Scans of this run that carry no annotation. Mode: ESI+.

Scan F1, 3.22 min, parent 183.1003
# m/z | intensity
93.0672 | 3
94.0671 | 5
95.0291 | 5
97.9601 | 5
99.0476 | 3
99.0870 | 6
109.0920 | 5
115.9424 | 5
123.0374 | 5
125.0469 | 3
125.0660 | 3
137.0964 | 4
149.1261 | 4
155.0678 | 4
159.9667 | 13
165.0933 | 6
169.0360 | 3
183.1021 | 100

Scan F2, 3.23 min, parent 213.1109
# m/z | intensity
99.0486 | 16
99.0859 | 13
105.0278 | 10
106.0407 | 25
109.0657 | 7
121.1026 | 23
143.9906 | 10
149.0648 | 17
150.0623 | 34
154.0602 | 11
160.9718 | 7
171.9668 | 9
177.0980 | 10
178.1225 | 6
179.0647 | 9
181.1043 | 12
195.1788 | 6
196.1434 | 7
202.9865 | 6
213.1108 | 100

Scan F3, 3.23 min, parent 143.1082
# m/z | intensity
79.0506 | 22
83.0796 | 15
97.0643 | 14
97.0953 | 12
105.0289 | 17
107.0829 | 18
108.0887 | 15
120.0255 | 15
124.0862 | 5
125.0897 | 28
127.0079 | 20
143.1083 | 100

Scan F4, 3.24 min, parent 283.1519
# m/z | intensity
105.0299 | 32
107.0916 | 17
111.0776 | 12
139.0746 | 13
143.1058 | 9
149.0741 | 10
153.0921 | 9
163.0902 | 11
167.0049 | 8
179.9985 | 11
181.1329 | 18
186.1317 | 13
195.0854 | 11
195.1728 | 11
197.0077 | 9
197.0232 | 15
199.1639 | 11
209.1989 | 10
213.1847 | 11
218.0959 | 12
235.1252 | 9
247.2409 | 36
248.2356 | 12
261.0511 | 12
263.2093 | 8
264.9789 | 11
265.0979 | 17
265.1526 | 9
265.1877 | 12
265.2485 | 10
266.1761 | 10
266.2339 | 14
267.1936 | 14
269.1383 | 9
271.1111 | 11
283.1538 | 100

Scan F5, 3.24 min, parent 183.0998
# m/z | intensity
95.0922 | 36
99.0525 | 24
105.0350 | 20
110.1040 | 23
113.9561 | 28
123.0389 | 22
137.0567 | 21
156.0944 | 22
156.1363 | 88
156.1692 | 31
157.1389 | 24
165.0746 | 11
165.0925 | 25
167.1188 | 22
167.1427 | 38
168.9488 | 29
177.9583 | 18
183.0963 | 100

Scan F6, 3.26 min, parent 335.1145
# m/z | intensity
105.0347 | 18
145.0195 | 2
160.9910 | 6
179.0031 | 3
197.0129 | 3
207.0522 | 8
215.0188 | 6
225.0610 | 2
230.0698 | 100
231.0731 | 6
249.0409 | 4
267.0544 | 13
285.0660 | 15
286.0703 | 2

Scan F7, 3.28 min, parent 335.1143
# m/z | intensity
105.0314 | 34
106.0367 | 6
129.0966 | 4
149.0640 | 4
150.0596 | 6
160.9902 | 33
163.0248 | 6
167.1095 | 6
171.1240 | 4
175.0755 | 3
178.9897 | 4
181.0431 | 3
197.0097 | 9
198.0106 | 6
199.0830 | 3
207.0448 | 14
215.0213 | 11
216.0267 | 6
225.0657 | 10
229.9845 | 4
230.0701 | 100
231.0724 | 7
232.0620 | 4
249.0379 | 4
263.1005 | 3
267.0514 | 18
268.0601 | 4
268.9255 | 3
285.0078 | 5
285.0678 | 32
286.0546 | 3
299.1595 | 3
313.0187 | 4
332.9972 | 3
333.1472 | 4
333.1708 | 8

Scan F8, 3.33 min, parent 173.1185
# m/z | intensity
107.0790 | 7
109.0997 | 45
110.1018 | 4
123.0796 | 11
131.9711 | 6
137.0638 | 6
143.0764 | 9
150.0176 | 9
155.1091 | 17
156.1090 | 14
162.0007 | 10
173.1209 | 100

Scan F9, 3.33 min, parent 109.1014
# m/z | intensity
108.4381 | 5
109.0501 | 12
109.0595 | 10
109.1016 | 100

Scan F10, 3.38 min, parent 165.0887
# m/z | intensity
99.0525 | 13
105.0233 | 24
105.0375 | 34
106.0334 | 10
119.0754 | 12
119.0912 | 29
123.0621 | 13
123.0783 | 11
145.0075 | 12
146.0213 | 15
147.0627 | 10
148.0060 | 14
163.0162 | 15
165.0856 | 100

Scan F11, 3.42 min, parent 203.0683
# m/z | intensity
87.0386 | 76
99.0801 | 61
108.1475 | 27
114.0904 | 51
117.0893 | 89
119.0848 | 66
143.1018 | 24
173.0911 | 100
178.9836 | 69
181.1008 | 69
183.0812 | 18
184.1118 | 54
191.0468 | 84
193.0000 | 84
201.0820 | 72

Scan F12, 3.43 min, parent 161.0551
# m/z | intensity
105.0309 | 20
133.1103 | 18
161.0534 | 100

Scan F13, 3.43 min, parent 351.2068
# m/z | intensity
125.0648 | 6
149.1019 | 4
150.0564 | 5
155.0386 | 6
163.0714 | 4
183.1093 | 4
185.0878 | 4
190.0784 | 4
191.0559 | 11
194.0261 | 4
209.0651 | 8
209.1106 | 5
217.0788 | 4
223.1422 | 4
225.0318 | 5
232.1386 | 4
233.0925 | 4
235.0902 | 14
254.0428 | 5
265.1320 | 4
271.1106 | 4
279.1616 | 4
288.1690 | 4
291.1147 | 7
293.1368 | 12
294.1379 | 7
307.1416 | 36
311.1155 | 5
317.1659 | 6
319.2103 | 6
325.1573 | 7
327.1336 | 4
333.1849 | 8
349.1777 | 11
349.2075 | 9
351.2105 | 100

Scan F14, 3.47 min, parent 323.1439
# m/z | intensity
105.0369 | 4
105.0707 | 4
111.0742 | 3
121.0574 | 4
123.0843 | 3
135.1180 | 3
145.1056 | 6
152.0744 | 3
153.0915 | 3
182.1465 | 5
183.1033 | 8
189.0262 | 4
189.1108 | 4
191.0684 | 4
211.1377 | 3
215.1078 | 3
236.1280 | 4
239.0537 | 3
247.0657 | 3
248.2454 | 4
265.1287 | 3
265.2367 | 2
267.1664 | 2
269.1381 | 2
275.0482 | 3
285.0449 | 3
289.1426 | 4
293.1515 | 3
303.0750 | 3
305.1722 | 3
320.8314 | 2
321.0903 | 5
321.1288 | 3
321.1670 | 8
321.2031 | 5
323.1472 | 100

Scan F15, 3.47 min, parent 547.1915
# m/z | intensity
95.0105 | 2
163.0771 | 2
189.1026 | 2
212.1035 | 3
231.1095 | 3
233.0823 | 15
239.0205 | 3
249.1541 | 3
255.0612 | 3
265.0862 | 3
265.1549 | 2
284.9807 | 2
306.1404 | 3
311.1046 | 2
323.1670 | 4
323.2031 | 4
335.1123 | 3
335.1947 | 4
337.0330 | 7
337.1029 | 100
338.0209 | 2
338.1021 | 21
339.0813 | 4
339.1087 | 3
353.1569 | 6
355.1046 | 2
364.1815 | 2
365.1292 | 2
373.0373 | 2
387.0965 | 2
410.0809 | 2
419.1129 | 3
441.1902 | 2
545.1194 | 2
545.3429 | 3

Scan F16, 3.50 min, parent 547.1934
# m/z | intensity
228.1056 | 3
231.0985 | 3
233.0760 | 23
241.0636 | 2
267.1498 | 2
277.0972 | 2
283.1007 | 2
293.1791 | 2
299.1440 | 2
302.2099 | 2
307.0964 | 4
317.0964 | 3
323.1566 | 2
334.1364 | 3
335.1458 | 2
336.9771 | 2
337.1037 | 100
338.1061 | 27
339.0314 | 2
339.1168 | 6
347.1399 | 3
348.1484 | 2
349.1173 | 2
357.2184 | 3
365.0319 | 2
365.1024 | 2
387.1882 | 5
426.1953 | 2
455.3020 | 2
510.1236 | 2
545.1824 | 2

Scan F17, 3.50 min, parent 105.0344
# m/z | intensity
95.0543 | 7
105.0322 | 100

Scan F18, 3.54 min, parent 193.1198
# m/z | intensity
107.0904 | 4
113.0911 | 5
119.0888 | 3
133.0818 | 5
135.0789 | 4
135.1219 | 5
147.1154 | 3
152.1105 | 4
159.1137 | 3
165.0656 | 4
177.1177 | 3
177.1331 | 5
193.1196 | 100

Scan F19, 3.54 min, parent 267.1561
# m/z | intensity
99.0382 | 8
109.0984 | 7
111.0809 | 6
117.0724 | 4
123.0226 | 5
156.0578 | 7
163.0691 | 4
170.0634 | 6
171.0709 | 5
175.1018 | 6
183.0731 | 6
190.0928 | 5
191.1794 | 7
202.0457 | 6
207.0300 | 4
209.1169 | 6
221.1211 | 6
247.1329 | 7
248.1179 | 7
249.1054 | 6
249.1526 | 14
251.1684 | 8
261.0724 | 5
263.0747 | 4
265.1403 | 9
267.1526 | 100

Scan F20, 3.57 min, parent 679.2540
# m/z | intensity
334.1613 | 2
336.1557 | 3
336.9939 | 2
337.0404 | 4
337.1059 | 55
337.2005 | 2
337.6619 | 2
338.1037 | 11
339.0627 | 3
363.1833 | 3
365.0405 | 4
365.1370 | 100
365.1880 | 3
365.2274 | 3
366.0790 | 3
366.1402 | 16
367.1358 | 5
367.1835 | 3
679.2495 | 2

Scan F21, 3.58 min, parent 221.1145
# m/z | intensity
97.0299 | 7
105.0299 | 11
151.0277 | 8
162.0729 | 10
167.0346 | 13
181.1235 | 11
212.0965 | 11
221.1140 | 100

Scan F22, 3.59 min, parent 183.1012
# m/z | intensity
94.0699 | 3
97.9667 | 5
99.0828 | 4
106.0356 | 3
131.0910 | 5
137.9775 | 5
141.9604 | 7
149.0271 | 4
155.1095 | 5
159.9709 | 9
164.1101 | 2
165.0818 | 7
183.0973 | 100

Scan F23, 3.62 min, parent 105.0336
# m/z | intensity
105.0329 | 100
105.0697 | 17
105.1312 | 17

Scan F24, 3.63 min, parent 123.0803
# m/z | intensity
123.0314 | 37
123.0464 | 100
123.0824 | 95
123.5534 | 26

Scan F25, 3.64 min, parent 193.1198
# m/z | intensity
97.0621 | 8
113.0905 | 11
135.0793 | 6
137.0989 | 6
169.9167 | 5
175.0626 | 8
177.1310 | 12
193.1221 | 100

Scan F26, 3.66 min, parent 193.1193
# m/z | intensity
123.1154 | 7
125.1012 | 11
133.1004 | 9
159.1218 | 8
175.0794 | 8
193.1205 | 100

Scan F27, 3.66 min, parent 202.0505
# m/z | intensity
88.9660 | 12
89.0251 | 4
96.0895 | 7
100.0594 | 11
141.0544 | 7
141.1017 | 10
174.0550 | 7
183.1803 | 6
202.0485 | 100

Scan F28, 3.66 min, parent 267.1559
# m/z | intensity
90.9826 | 5
95.0938 | 7
105.0634 | 6
107.0745 | 7
107.0872 | 4
161.0695 | 4
171.0881 | 4
187.0302 | 5
199.0893 | 5
207.1233 | 10
208.1529 | 4
215.0277 | 7
220.0247 | 4
221.0451 | 5
221.1227 | 5
223.1991 | 6
225.0871 | 6
226.0218 | 4
231.1416 | 6
235.0860 | 6
236.0529 | 6
239.0848 | 4
249.1551 | 11
250.1473 | 8
251.1975 | 4
251.2314 | 5
261.0606 | 9
265.0365 | 4
265.2537 | 5
267.1533 | 100

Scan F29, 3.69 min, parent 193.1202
# m/z | intensity
93.0661 | 14
94.0748 | 10
105.0328 | 24
121.0923 | 14
133.1051 | 13
134.0995 | 20
135.1167 | 32
149.1287 | 17
159.1122 | 15
161.0622 | 16
174.1425 | 13
177.1081 | 13
193.1220 | 100

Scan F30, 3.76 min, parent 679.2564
# m/z | intensity
335.1845 | 10
336.1867 | 4
337.0154 | 2
337.1035 | 41
338.0994 | 10
351.1999 | 2
363.1855 | 4
363.2175 | 3
365.0178 | 2
365.1349 | 100
365.1940 | 5
366.1375 | 16
367.1320 | 2
367.1999 | 4

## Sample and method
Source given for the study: environmental samples
Instrument: maXis
Run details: setting: semi-arid steppe facility; method: reverse phase C18, positive ESI, maXis II; material: soil swab near human cadaver; treatment: cadaver decomposition
Study: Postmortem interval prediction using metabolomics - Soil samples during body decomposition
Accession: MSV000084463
